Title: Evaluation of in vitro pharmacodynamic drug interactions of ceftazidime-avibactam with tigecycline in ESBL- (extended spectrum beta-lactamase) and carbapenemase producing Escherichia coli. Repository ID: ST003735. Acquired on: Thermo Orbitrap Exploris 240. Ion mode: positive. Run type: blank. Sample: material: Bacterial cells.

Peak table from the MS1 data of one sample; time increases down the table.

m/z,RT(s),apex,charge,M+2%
198.185,93,4.1e4,-,-
298.186,93,3.8e4,-,-
256.300,93,3.1e4,-,-
246.189,93,3.0e4,-,-
228.268,93,2.6e4,-,-
483.408,93,2.5e4,-,-
143.118,93,2.5e4,-,-
720.538,93,2.4e4,3,-
118.075,93,2.2e4,-,-
225.087,93,2.2e4,-,-
184.133,93,2.1e4,-,-
174.112,93,2.0e4,-,-
435.295,93,1.6e4,-,-
275.139,93,1.3e4,-,-
60.044,94,3.0e5,-,-
217.104,94,2.9e5,-,-
272.258,94,2.3e5,-,-
284.294,94,1.9e5,-,-
158.117,94,1.8e5,-,-
200.201,94,5.8e4,-,-
214.086,94,3.2e4,-,-
187.107,94,3.0e4,-,-
271.274,94,2.7e4,-,-
197.092,94,2.3e4,-,-
249.134,94,2.3e4,-,-
96.044,94,2.3e4,-,-
117.067,94,1.7e4,-,-
246.242,95,1.6e5,1,-
566.569,95,1.1e5,-,-
338.341,95,9.5e4,-,-
526.431,95,9.5e4,-,-
178.134,95,8.8e4,-,-
394.353,95,6.3e4,-,-
570.457,95,5.8e4,1,-
241.154,95,5.4e4,-,-
540.446,95,4.4e4,-,-
539.541,95,2.9e4,-,-
778.580,95,2.8e4,-,-
258.153,95,2.6e4,-,-
534.311,95,2.4e4,-,-
256.263,95,2.3e4,-,-
110.071,95,2.2e4,-,-
575.490,95,2.0e4,-,-
497.423,95,2.0e4,-,-
291.133,95,1.9e4,-,-
473.250,95,1.8e4,-,-
475.296,95,1.8e4,-,-
193.158,95,1.5e4,-,-
106.050,96,2.4e5,-,-
199.107,96,4.3e4,-,-
559.516,96,4.0e4,1,-
326.207,96,2.1e4,-,-
151.086,96,1.9e4,-,-
144.065,97,7.3e4,-,-
156.076,97,6.0e4,-,-
192.138,97,4.4e4,-,-
257.186,97,4.3e4,-,-
494.811,97,3.6e4,-,-
291.170,97,2.6e4,-,-
165.054,97,2.4e4,-,-
305.149,97,2.2e4,-,-
134.045,97,2.1e4,-,-
159.121,97,1.9e4,-,-
141.066,97,1.8e4,-,-
282.279,97,1.6e4,-,-
371.315,97,1.4e4,-,-
137.046,97,1.3e4,-,-
215.139,98,3.7e5,1,-
128.070,98,3.1e5,1,-
120.081,98,2.4e5,-,-
117.074,98,2.3e5,-,-
142.086,98,1.9e5,-,-
76.039,98,1.9e5,-,-
245.186,98,1.6e5,-,-
102.055,98,1.6e5,-,-
257.149,98,1.4e5,-,-
243.134,98,1.3e5,-,-
133.032,98,1.3e5,-,-
213.123,98,1.2e5,-,-
144.102,98,1.0e5,-,-
114.055,98,6.4e4,-,-
219.134,98,5.7e4,-,-
171.076,98,5.3e4,-,-
175.108,98,4.7e4,-,-
88.039,98,4.7e4,-,-
87.100,98,4.1e4,-,-
239.139,98,3.9e4,-,-
490.285,98,3.8e4,-,-
185.092,98,3.7e4,-,-
182.092,98,3.6e4,-,-
255.170,98,3.5e4,-,-
61.040,98,3.4e4,-,-
140.070,98,3.3e4,-,-
98.096,98,3.0e4,-,-
265.154,98,2.9e4,-,-
201.123,98,2.7e4,-,-
227.102,98,2.7e4,-,-
152.070,98,2.4e4,-,-
138.055,98,2.1e4,-,-
223.988,98,1.9e4,-,-
